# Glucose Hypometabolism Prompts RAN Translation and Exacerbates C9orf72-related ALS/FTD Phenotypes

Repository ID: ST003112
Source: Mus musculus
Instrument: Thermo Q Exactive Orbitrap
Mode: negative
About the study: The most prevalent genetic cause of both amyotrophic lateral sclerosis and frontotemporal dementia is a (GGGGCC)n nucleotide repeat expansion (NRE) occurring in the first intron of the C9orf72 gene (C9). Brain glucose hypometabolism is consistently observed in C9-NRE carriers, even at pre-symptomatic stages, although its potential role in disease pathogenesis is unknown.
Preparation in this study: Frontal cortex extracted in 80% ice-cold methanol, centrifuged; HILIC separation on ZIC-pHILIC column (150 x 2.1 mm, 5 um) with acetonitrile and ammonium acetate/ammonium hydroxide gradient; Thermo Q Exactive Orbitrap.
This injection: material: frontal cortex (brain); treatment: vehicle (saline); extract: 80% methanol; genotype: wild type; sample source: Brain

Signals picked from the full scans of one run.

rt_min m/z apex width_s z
9.93 245.043 6.5e6 10 1
9.93 287.052 2.1e6 11 1
9.93 172.958 1.1e6 17 -
9.93 209.030 7.8e5 22 1
9.93 111.020 6.2e5 18 1
9.95 117.019 8.5e5 294 -
9.95 189.004 4.4e5 16 1
9.99 319.027 1.0e6 7 -
10.01 127.051 2.1e6 5 -
10.01 142.998 6.2e5 7 -
10.01 313.112 4.6e5 10 1
10.03 337.088 1.3e6 8 1
10.03 297.972 9.5e5 6 -
10.03 292.058 5.6e5 13 1
10.05 319.078 1.3e6 11 1
10.05 167.021 1.2e6 11 1
10.07 155.001 2.9e6 23 1
10.07 145.057 7.9e5 11 -
10.07 292.035 6.1e5 9 -
10.09 291.131 1.2e6 12 1
10.09 130.087 6.8e5 21 -
10.09 227.065 4.8e5 14 1
10.09 145.069 4.4e5 12 -
10.09 109.041 3.9e5 15 -
10.11 127.051 4.8e6 6 1
10.11 146.059 1.1e6 12 1
10.13 145.062 1.5e8 12 1
10.13 146.065 8.7e6 12 1
10.13 124.010 4.0e6 5 -
10.13 124.013 1.7e6 11 -
10.13 123.970 7.8e5 13 -
10.15 170.997 2.8e6 13 1
10.15 270.076 2.5e6 11 1
10.15 124.002 1.8e6 8 -
10.15 298.023 8.6e5 28 -
10.15 124.000 6.2e5 7 -
10.17 102.056 1.7e7 12 1
10.17 124.012 2.0e6 14 1
10.17 123.971 1.2e6 11 -
10.17 79.957 9.2e5 5 -
10.17 116.071 5.0e5 93 -
10.19 125.010 6.5e6 14 1
10.19 125.004 1.0e6 15 -
10.21 124.007 2.9e8 14 1
10.21 249.021 3.8e7 12 1
10.21 499.051 4.9e6 9 1
10.21 155.001 2.7e6 8 -
10.21 125.006 2.2e6 15 -
10.21 624.065 2.0e6 9 1
10.21 749.079 1.3e6 9 1
10.21 271.004 9.2e5 21 -
10.21 374.036 5.9e5 9 -
10.21 874.094 5.8e5 12 1
10.25 89.024 9.9e6 15 -
10.27 433.113 1.6e6 13 1
10.29 206.010 4.4e5 19 -
10.31 308.098 2.7e6 14 1
10.35 572.079 1.4e6 13 1
10.35 74.025 5.2e5 5 -
10.39 130.087 6.7e5 42 -
10.43 316.034 2.4e6 18 1
10.43 662.101 2.2e6 12 1
10.43 297.972 1.5e6 16 -
10.43 540.053 4.4e5 13 1
10.43 115.003 4.0e5 20 -
10.45 131.046 3.1e6 12 1
10.47 89.024 9.1e6 21 -
10.47 74.025 2.3e6 8 1
10.47 225.099 1.8e6 12 1
10.47 101.024 6.7e5 125 -
10.47 350.113 6.1e5 11 1
10.47 142.998 4.5e5 10 -
10.49 254.015 1.9e6 16 1
10.49 236.004 5.5e5 15 1
10.51 339.063 6.2e5 10 1
10.53 214.048 1.6e7 11 1
10.53 104.035 3.0e6 4 -
10.53 406.075 7.2e5 10 1
10.53 172.958 4.8e5 19 -
10.55 388.013 4.3e5 11 1
10.57 195.051 1.4e6 10 1
10.59 296.062 1.4e6 6 1
10.59 165.040 1.4e6 16 1
10.59 278.051 7.9e5 6 1
10.59 278.000 6.0e5 8 -
10.61 364.129 4.3e5 7 1
10.63 208.934 1.6e6 11 -
10.63 210.931 6.8e5 10 -
10.65 104.035 1.3e7 11 1
10.65 89.024 7.0e6 7 -
10.65 239.115 3.6e6 11 1
10.65 185.012 1.1e6 14 1
10.65 174.088 9.6e5 8 1
10.65 318.076 8.7e5 10 -
10.65 348.086 8.5e5 13 1
10.67 96.970 6.2e6 4 -
10.69 111.009 1.1e6 17 1
10.69 189.004 1.1e6 34 1
10.69 471.070 5.3e5 11 1
10.69 165.019 4.1e5 23 1
10.71 191.019 6.0e6 34 1
10.71 147.030 3.8e6 34 1
10.71 117.019 1.7e6 23 -
10.71 145.014 1.2e6 18 1
10.71 161.009 4.7e5 19 -
10.71 132.868 4.1e5 11 -
10.73 226.996 4.3e7 13 1
10.73 96.970 9.9e6 5 -
10.73 173.009 5.7e6 25 1
10.73 208.986 5.2e6 18 1
10.73 129.019 4.0e6 35 1
10.73 142.998 2.1e6 8 1
10.73 99.009 1.5e6 14 1
10.73 424.033 1.4e6 12 1
10.73 209.030 1.3e6 34 1
10.73 87.009 7.4e5 110 -
10.73 112.988 5.5e5 13 -
10.73 85.029 5.4e5 17 -
10.73 130.957 5.4e5 12 -
10.75 98.967 3.8e6 17 1
10.75 226.012 3.4e6 14 1
10.77 382.032 6.0e5 11 1
10.79 346.055 5.9e7 12 1
10.79 218.035 5.2e6 12 1
10.79 693.118 4.3e6 11 1
10.79 538.082 1.3e6 12 1
10.79 529.121 1.0e6 11 1
10.79 111.009 9.0e5 9 -
10.79 404.014 4.0e5 15 -
10.81 168.043 5.0e6 13 1
10.81 536.066 6.6e5 12 1
10.81 88.004 6.4e5 78 -
10.83 89.024 8.2e6 6 -
10.83 242.080 4.4e6 17 1
10.83 195.051 1.4e6 11 1
10.91 653.139 1.8e6 10 1
10.99 306.076 7.0e7 13 1
10.99 613.159 1.9e6 11 1
10.99 386.002 6.9e5 11 1
11.00 119.035 5.3e6 75 -
11.00 328.058 6.2e5 15 -
11.02 270.946 2.2e6 13 1
11.06 254.951 2.3e6 7 1
11.08 130.087 6.0e5 39 1
11.10 141.017 1.3e6 13 -
11.10 338.073 8.3e5 12 1
11.10 365.035 7.6e5 21 -
11.10 482.108 3.7e5 15 1
11.12 146.037 5.0e5 9 -
11.12 168.028 4.7e5 15 -
11.14 146.050 1.4e6 12 1
11.14 146.039 1.4e6 9 -
11.14 146.091 1.3e6 11 -
11.14 315.081 1.3e6 9 1
11.14 175.015 1.2e6 12 -
11.14 253.002 1.2e6 20 -
11.14 146.053 9.5e5 12 1
11.14 278.998 3.6e5 19 -
11.16 147.043 1.1e6 12 -
11.16 375.037 8.0e5 21 1
11.16 437.019 5.5e5 16 -
11.18 146.046 3.1e8 12 1
11.18 175.024 3.0e8 15 1
11.18 359.042 1.7e7 15 1
11.18 102.056 6.0e6 12 1
11.18 174.017 5.2e6 13 -
11.18 358.046 4.6e6 15 -
11.18 115.003 3.3e6 20 1
11.18 322.077 1.7e6 11 1
11.18 344.059 6.2e5 11 1
11.18 375.002 5.7e5 8 1
11.18 393.013 4.0e5 12 1
11.20 128.035 2.3e7 18 1
11.20 190.035 6.5e5 15 -
11.20 228.049 5.1e5 14 -
11.24 351.056 2.3e7 12 1
11.24 112.051 1.8e6 21 -
11.24 160.061 1.4e6 5 -
11.24 175.085 1.2e6 11 -
11.24 175.035 7.8e5 15 -
11.24 87.009 6.8e5 16 -
11.26 175.031 1.5e6 20 -
11.26 101.024 1.3e6 15 -
11.26 373.038 6.6e5 11 -
11.26 350.049 6.4e5 15 -
11.26 202.072 3.8e5 12 -
11.28 174.965 8.0e5 8 -
11.28 547.120 4.1e5 9 1
11.32 367.051 2.4e6 27 1
11.32 102.056 1.8e6 8 -
11.34 141.017 1.4e6 9 -
11.34 385.062 1.3e6 18 -
11.34 382.550 1.1e6 12 2
11.34 114.019 3.9e5 7 -
11.36 89.024 7.7e6 12 1
11.36 78.959 4.5e5 5 -
11.36 116.071 4.4e5 32 -
11.38 308.062 3.8e6 9 1
11.38 101.024 1.3e6 43 -
11.40 89.024 5.9e6 6 1
